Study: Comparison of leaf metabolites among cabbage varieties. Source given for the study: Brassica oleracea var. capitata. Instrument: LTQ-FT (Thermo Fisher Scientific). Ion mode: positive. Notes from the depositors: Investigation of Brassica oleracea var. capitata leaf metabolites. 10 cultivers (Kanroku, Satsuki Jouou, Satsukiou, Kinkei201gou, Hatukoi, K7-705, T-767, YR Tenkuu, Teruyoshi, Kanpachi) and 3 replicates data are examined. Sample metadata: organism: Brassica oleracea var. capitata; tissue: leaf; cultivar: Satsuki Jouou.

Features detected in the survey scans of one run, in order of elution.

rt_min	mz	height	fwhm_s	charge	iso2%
22.41	812.418	1.5e4	19	-	-
22.45	697.233	5.3e4	11	1	-
22.45	938.328	2.9e4	11	-	-
22.45	380.037	1.3e4	14	-	-
22.45	1132.738	9.8e3	29	-	-
22.45	267.236	9.2e3	40	-	-
22.48	223.567	9.2e3	56	-	-
22.56	818.370	7.2e3	17	-	-
22.59	551.351	2.6e4	17	-	-
22.59	610.305	7.1e3	34	-	-
22.62	610.274	2.1e4	18	1	-
22.66	1139.651	2.1e4	45	1	-
22.68	382.029	2.0e4	19	-	-
22.71	381.035	2.6e4	19	-	-
22.71	818.914	2.1e4	22	-	-
22.71	495.114	1.8e4	19	-	-
22.71	198.185	1.4e4	57	-	-
22.71	223.570	1.1e4	40	-	-
22.79	818.396	9.8e3	20	-	-
22.84	266.233	4.5e4	17	-	-
22.84	781.329	1.6e4	8	-	-
22.89	1123.596	1.3e4	55	-	-
22.89	612.290	8.0e3	16	-	-
22.89	914.317	7.5e3	10	-	-
22.89	1102.621	6.7e3	14	-	-
22.92	323.121	5.6e4	15	-	-
22.92	306.095	5.1e4	15	-	-
22.92	323.117	3.9e4	12	-	-
22.92	224.185	1.8e4	17	-	-
22.92	394.113	1.7e4	5	-	-
22.92	610.274	1.7e4	7	-	-
22.95	378.039	4.3e4	57	-	-
22.95	306.091	3.7e4	8	-	-
22.95	611.186	2.9e4	7	-	-
22.95	411.139	2.2e4	8	-	-
22.95	551.351	1.9e4	13	-	-
22.95	351.155	1.4e4	10	-	-
22.97	962.958	1.3e4	8	-	-
22.97	142.097	1.1e4	23	-	-
23.03	320.113	2.1e4	15	-	-
23.08	239.211	7.0e3	27	-	-
23.11	355.149	1.5e4	14	-	-
23.11	294.263	1.1e4	31	-	-
23.11	811.439	7.8e3	29	-	-
23.14	1121.729	1.6e4	43	-	-
23.14	1120.650	7.7e3	19	-	-
23.17	665.207	3.4e4	9	-	-
23.17	223.568	9.9e3	34	-	-
23.23	781.276	1.8e4	8	-	-
23.23	223.570	1.1e4	15	-	-
23.26	308.000	1.5e4	81	-	-
23.26	142.097	1.1e4	25	-	-
23.26	811.878	1.0e4	45	-	-
23.26	810.954	7.8e3	25	-	-
23.31	532.183	4.0e4	9	-	-
23.31	381.035	2.8e4	36	-	-
23.31	1187.530	2.4e4	9	2	-
23.31	309.997	1.7e4	19	-	-
23.31	380.037	1.5e4	17	-	-
23.33	266.232	5.3e4	237	-	-
23.33	336.107	4.0e4	5	-	-
23.33	391.045	3.2e4	10	-	-
23.33	1363.513	3.0e4	9	1	-
23.33	1104.705	1.2e4	17	-	-
23.33	1101.762	7.5e3	27	-	-
23.36	1118.764	9.5e3	12	-	-
23.39	944.382	2.2e4	7	-	-
23.39	382.029	2.0e4	27	-	-
23.39	1123.613	7.6e3	22	1	-
23.42	353.131	1.5e4	11	-	-
23.42	812.417	1.3e4	22	-	-
23.42	1102.622	8.0e3	12	-	-
23.42	353.126	7.9e3	9	-	-
23.42	195.087	6.9e3	14	-	-
23.45	526.142	3.2e4	7	-	-
23.45	143.118	8.5e3	19	-	-
23.48	324.207	1.1e4	55	-	-
23.48	377.046	8.0e3	15	-	-
23.48	540.604	6.7e3	23	-	-
23.53	224.185	1.9e4	18	-	-
23.53	294.264	1.4e4	53	-	-
23.53	812.421	1.2e4	10	-	-
23.53	612.289	8.6e3	22	-	-
23.56	551.351	2.3e4	13	-	-
23.56	223.569	1.0e4	13	-	-
23.59	492.207	2.7e4	7	-	-
23.59	382.029	1.8e4	9	-	-
23.62	475.181	4.3e4	5	-	-
23.62	223.571	7.4e3	14	-	-
23.65	742.219	3.8e4	9	-	-
23.65	381.035	2.5e4	31	-	-
23.65	249.206	1.9e4	25	-	-
23.65	308.000	1.6e4	7	-	-
23.65	142.097	1.2e4	16	-	-
23.65	223.570	8.9e3	14	-	-
23.68	834.408	9.5e3	18	-	-
23.75	723.212	2.7e4	8	-	-
23.75	469.347	8.2e3	17	-	-
23.82	266.232	5.4e4	58	1	-
23.85	1147.756	1.5e4	38	-	-
23.85	469.339	8.4e3	36	-	-
23.88	810.954	8.8e3	21	-	-
23.91	469.353	5.7e4	59	-	-
23.91	470.357	3.0e4	305	-	-
23.91	309.997	1.3e4	34	-	-
23.99	195.087	9.4e3	27	-	-
24.03	1119.648	1.2e4	59	1	-
24.03	381.025	6.9e3	22	-	-
24.06	223.572	1.0e4	35	-	-
24.06	772.227	9.8e3	11	-	-
24.09	249.206	2.2e4	29	-	-
24.09	382.029	2.1e4	33	-	-
24.09	142.097	1.1e4	49	-	-
24.09	612.288	9.1e3	70	-	-
24.12	531.153	1.1e4	12	-	-
24.12	378.017	7.3e3	103	-	-
24.12	1118.791	6.6e3	18	-	-
24.16	541.279	2.3e4	16	-	-
24.19	381.035	2.9e4	27	-	-
24.24	474.233	5.5e4	9	-	-
24.24	540.593	8.8e3	41	-	-
24.27	903.291	3.2e4	8	-	-
24.27	380.022	2.0e4	192	-	-
24.27	380.037	1.6e4	21	-	-
24.27	308.000	1.4e4	12	-	-
24.30	1144.386	1.5e4	11	-	-
24.33	1102.621	1.0e4	51	-	-
24.36	541.281	1.3e4	18	-	-
24.39	1132.737	9.5e3	51	-	-
24.39	609.234	8.8e3	65	-	-
24.39	819.415	8.8e3	62	-	-
24.43	381.035	2.8e4	9	-	-
24.43	382.029	2.1e4	16	-	-
24.47	610.273	1.7e4	41	1	-
24.47	294.263	9.9e3	10	-	-
24.47	1118.762	9.9e3	61	-	-
24.50	469.353	5.6e4	57	-	-
24.50	1146.752	2.3e4	69	-	-
24.50	249.206	1.5e4	16	-	-
24.50	267.236	8.0e3	30	-	-
24.54	457.291	2.2e4	7	-	-
24.57	381.035	2.8e4	14	-	-
24.57	626.277	8.6e3	17	-	-
24.60	378.039	4.5e4	52	-	-
24.60	224.185	2.1e4	16	-	-
24.60	308.000	1.3e4	23	-	-
24.60	1124.602	8.2e3	20	-	-
24.63	540.593	9.2e3	34	-	-
24.66	459.222	6.0e4	9	-	-
24.66	178.035	1.7e4	9	-	-
24.71	382.029	1.7e4	9	-	-
24.74	142.097	9.8e3	14	-	-
24.74	199.029	7.5e3	23	-	-
24.77	224.185	1.8e4	23	-	-
24.77	198.185	1.3e4	63	-	-
24.80	1119.649	1.4e4	87	-	-
24.83	249.206	2.2e4	43	-	-
24.83	143.118	8.2e3	32	-	-
24.87	266.232	5.2e4	161	-	-
24.87	223.571	1.1e4	16	-	-
24.87	391.284	9.2e3	76	-	-
24.87	195.088	7.8e3	16	-	-
24.90	379.029	1.1e4	99	-	-
24.95	382.029	2.2e4	16	-	-
25.01	308.000	1.4e4	22	-	-
25.01	309.997	1.3e4	29	-	-
25.01	1101.735	1.0e4	22	-	-
25.01	142.097	8.5e3	25	-	-
25.04	540.604	1.1e4	14	-	-
25.04	1104.704	8.5e3	11	-	-
25.04	223.569	8.2e3	16	-	-
25.07	611.277	8.7e3	22	-	-
25.11	382.029	1.8e4	12	-	-
25.11	294.264	7.6e3	16	-	-
25.14	239.212	9.6e3	61	-	-
25.19	223.566	1.2e4	28	-	-
25.19	223.563	1.0e4	9	-	-
25.19	810.954	8.0e3	71	-	-
25.22	978.263	5.1e4	12	1	24
25.22	1495.758	2.0e4	426	-	-
25.22	1123.719	9.8e3	26	-	-
25.28	495.114	2.0e4	82	-	-
25.28	493.117	1.8e4	67	-	-
25.31	610.274	2.1e4	41	-	-
25.31	613.211	7.3e3	12	-	-
25.42	380.037	1.4e4	36	-	-
25.49	224.185	1.8e4	31	-	-
25.49	1118.765	1.1e4	73	-	-
25.52	391.284	1.0e4	28	-	-
25.52	1102.622	8.0e3	73	-	-
25.52	640.284	7.8e3	24	-	-
25.55	948.256	2.3e4	10	-	-
25.55	948.292	1.7e4	10	-	-
25.55	199.029	1.4e4	21	-	-
25.55	294.263	9.7e3	21	-	-
25.55	833.518	9.6e3	23	-	-
25.55	267.236	7.5e3	40	-	-
25.55	1102.738	6.7e3	16	-	-
25.58	707.203	2.9e4	12	-	-
25.58	324.207	1.1e4	52	-	-
25.58	198.185	1.0e4	8	-	-
25.61	378.039	4.7e4	28	-	-
25.61	737.193	1.5e4	8	-	-
25.61	142.097	9.9e3	42	-	-
25.61	376.020	7.3e3	16	-	-
25.66	381.035	3.3e4	12	-	-
25.66	249.206	2.0e4	26	-	-
25.66	610.211	1.5e4	116	-	-
25.66	540.604	1.0e4	43	-	-
25.66	819.415	9.8e3	28	-	-
25.66	818.396	8.6e3	34	-	-
25.66	609.234	7.4e3	46	-	-
25.69	469.353	5.4e4	42	-	-
25.69	459.306	1.8e4	10	-	-
25.69	469.339	8.4e3	31	-	-
25.72	541.281	2.6e4	86	-	-
25.72	308.000	1.4e4	24	-	-
25.75	978.323	1.9e4	14	1	-
25.75	239.212	8.5e3	20	-	-
25.78	380.039	1.2e4	19	-	-
25.85	1104.706	1.1e4	53	-	-
25.85	223.567	1.0e4	23	-	-
25.93	707.217	3.9e4	19	-	-
25.93	1119.765	8.6e3	14	-	-
25.96	198.185	1.2e4	10	-	-
25.99	533.065	5.3e4	8	-	-
25.99	382.029	2.8e4	30	-	-
26.02	540.594	7.3e3	43	-	-
26.05	324.207	1.2e4	20	-	-
26.05	612.289	1.0e4	68	-	-
26.05	377.046	8.8e3	30	-	-
26.08	267.236	1.0e4	51	-	-
26.08	195.087	8.6e3	16	-	-
26.13	381.035	3.1e4	34	-	-
26.13	249.206	2.1e4	31	-	-
26.13	610.273	2.0e4	37	-	-
26.13	579.270	8.0e3	18	-	-
26.16	382.029	2.4e4	14	-	-
26.16	198.185	1.3e4	43	-	-
26.20	1147.756	1.6e4	31	-	-
26.20	142.097	1.1e4	18	-	-
26.20	811.877	9.1e3	67	-	-
26.26	811.919	3.8e4	1010	-	-
26.29	612.208	2.2e4	75	-	-
26.29	611.214	8.2e3	21	-	-
26.32	381.035	2.8e4	14	-	-
26.37	812.419	1.3e4	27	-	-
26.40	224.185	2.6e4	36	-	-
26.40	382.028	1.6e4	10	-	-
26.44	810.954	8.0e3	56	-	-
26.47	380.037	1.6e4	37	-	-
26.47	834.406	1.0e4	16	2	-
26.53	382.029	2.1e4	16	-	-
26.53	308.000	1.9e4	43	-	-
26.53	379.043	9.6e3	76	-	-
26.53	818.371	7.4e3	34	-	-
26.64	249.206	1.5e4	25	-	-
26.64	1133.741	7.9e3	18	-	-
26.71	978.323	4.4e4	8	-	-
26.71	737.194	2.0e4	8	-	-
26.74	223.563	1.5e4	20	-	-
26.77	378.039	4.9e4	57	-	-
26.77	142.097	9.9e3	35	-	-
26.77	540.928	7.3e3	66	-	-
26.80	308.000	1.4e4	16	-	-
26.80	1124.599	8.7e3	29	-	-
26.80	1141.657	7.4e3	25	-	-
26.80	811.876	7.1e3	35	-	-
26.85	810.436	1.9e4	619	-	-
26.88	610.305	1.1e4	118	-	-
26.91	469.353	5.3e4	33	-	-
26.91	199.029	1.2e4	33	-	-
26.95	142.097	1.1e4	21	-	-
26.95	612.288	9.2e3	22	-	-
26.95	1118.764	8.3e3	61	-	-
26.98	707.217	3.3e4	10	-	-
26.98	324.206	1.1e4	60	-	-
27.01	377.038	2.8e4	220	-	-
27.01	308.000	1.9e4	8	-	-
27.01	391.284	7.2e3	17	-	-
27.04	381.035	2.8e4	48	-	-
27.04	380.022	2.3e4	175	-	-
27.04	142.097	1.1e4	25	-	-
27.04	267.236	8.4e3	18	-	-
27.09	249.206	2.2e4	23	-	-
27.09	207.159	9.6e3	14	-	-
27.15	223.566	9.6e3	59	-	-
27.25	266.232	5.5e4	78	-	-
27.33	609.234	8.8e3	51	-	-
27.36	843.452	1.1e4	14	-	-
27.39	377.032	1.8e4	132	-	-
27.39	610.295	1.7e4	60	-	-
27.39	376.178	6.8e3	12	-	-
27.42	610.273	2.0e4	53	-	-
27.42	249.206	1.9e4	16	-	-
27.42	309.997	1.7e4	74	-	-
27.46	737.228	5.1e4	14	-	-
27.46	224.185	2.3e4	8	-	-
27.46	380.022	1.9e4	22	-	-
27.46	308.000	1.6e4	26	-	-
27.46	540.604	1.4e4	23	-	-
27.57	142.097	1.5e4	23	-	-
27.57	324.207	9.0e3	21	-	-
27.57	811.877	7.8e3	47	-	-
27.60	224.185	2.1e4	17	-	-
27.63	819.413	9.1e3	14	-	-
27.66	469.353	6.0e4	27	1	-
27.66	381.035	2.6e4	10	-	-
27.66	198.185	1.5e4	16	-	-
27.66	843.454	1.0e4	16	-	-
27.69	382.029	2.7e4	48	-	-
27.69	249.206	2.0e4	10	-	-
27.69	810.452	1.2e4	47	-	-
27.69	812.417	1.2e4	27	-	-
27.69	1119.766	7.8e3	36	-	-
27.76	540.593	1.1e4	108	-	-
27.76	266.228	1.1e4	34	-	-
27.76	1102.620	1.0e4	64	-	-
27.80	811.902	1.0e4	50	-	-
27.84	249.206	1.5e4	9	-	-
27.84	1121.730	1.1e4	30	-	-
27.84	640.286	8.7e3	27	-	-
27.87	551.351	2.9e4	21	2	-
27.87	143.118	9.5e3	16	-	-
27.90	391.284	1.1e4	29	-	-
27.90	1104.705	1.0e4	102	-	-
27.90	1101.736	8.2e3	22	-	-
27.96	249.206	1.8e4	14	-	-
27.96	810.938	1.5e4	89	-	-
27.96	610.305	9.2e3	49	-	-
28.04	810.874	4.4e4	1036	-	-
28.07	198.185	1.4e4	24	-	-
28.07	612.288	8.8e3	46	-	-
28.11	833.517	1.2e4	45	-	-
28.14	308.000	1.8e4	41	-	-
28.20	249.206	2.0e4	16	-	-
28.20	377.047	8.6e3	18	-	-
28.23	308.000	1.7e4	43	-	-
28.28	551.351	2.6e4	10	-	-
28.28	199.029	1.5e4	41	-	-
28.28	540.927	7.3e3	22	-	-
28.31	810.373	5.3e4	1471	-	-
28.31	378.017	8.5e3	16	-	-
28.31	235.173	8.5e3	200	-	-
28.31	239.212	8.4e3	14	-	-
28.31	1102.620	7.2e3	31	-	-
28.34	609.234	8.6e3	122	-	-
28.34	1123.719	7.8e3	43	-	-
28.41	224.185	2.1e4	25	-	-
28.41	610.273	2.0e4	28	-	-
28.41	1124.599	9.4e3	20	-	-
28.44	249.206	2.0e4	16	-	-
28.44	811.439	9.3e3	53	-	-
28.44	810.954	7.7e3	112	-	-
28.47	812.417	9.0e3	32	-	-
28.52	1147.755	7.4e3	19	-	-
28.55	843.454	9.0e3	28	-	-
28.55	1133.739	8.9e3	14	-	-
28.55	379.044	8.8e3	22	-	-
28.58	382.029	2.0e4	12	-	-
28.58	309.997	1.3e4	66	-	-
28.58	241.074	1.3e4	67	-	-
28.61	381.035	3.4e4	12	-	-
28.61	470.356	2.7e4	71	-	-
28.61	1104.704	1.1e4	20	-	-
28.64	626.278	8.1e3	23	-	-
28.67	239.211	8.0e3	27	-	-
28.75	198.185	1.2e4	30	-	-
28.75	235.173	8.2e3	148	-	-
28.79	382.029	1.8e4	16	-	-
28.79	249.206	1.7e4	19	-	-
28.79	199.029	1.3e4	16	-	-
28.82	612.289	1.2e4	66	-	-
28.85	609.269	6.0e4	1032	-	-
28.85	224.185	2.0e4	12	-	-
28.85	376.020	7.4e3	34	-	-
28.85	381.027	6.7e3	43	-	-
28.88	551.351	2.7e4	32	-	-
28.88	142.097	1.5e4	30	-	-
28.88	540.593	7.2e3	25	-	-
29.03	811.400	3.2e4	29	-	-
29.03	223.565	8.9e3	30	-	-
29.06	493.116	1.8e4	37	-	-
29.06	308.000	1.2e4	19	-	-
29.06	540.928	7.7e3	43	-	-
29.09	249.206	2.1e4	43	-	-
29.09	382.029	2.0e4	19	-	-
29.09	198.185	1.2e4	34	-	-
29.12	381.035	2.6e4	17	-	-
29.12	224.185	1.8e4	11	-	-
29.12	379.029	1.3e4	155	-	-
29.12	469.347	1.1e4	19	-	-
29.12	810.955	8.8e3	30	-	-
29.12	1102.626	8.0e3	29	-	-
29.15	266.232	5.2e4	75	-	-
29.15	1103.573	7.0e3	14	-	-
29.18	241.074	1.3e4	10	-	-
29.26	308.000	1.5e4	8	-	-
29.26	378.018	8.2e3	69	-	-
29.29	810.453	8.6e3	82	-	-
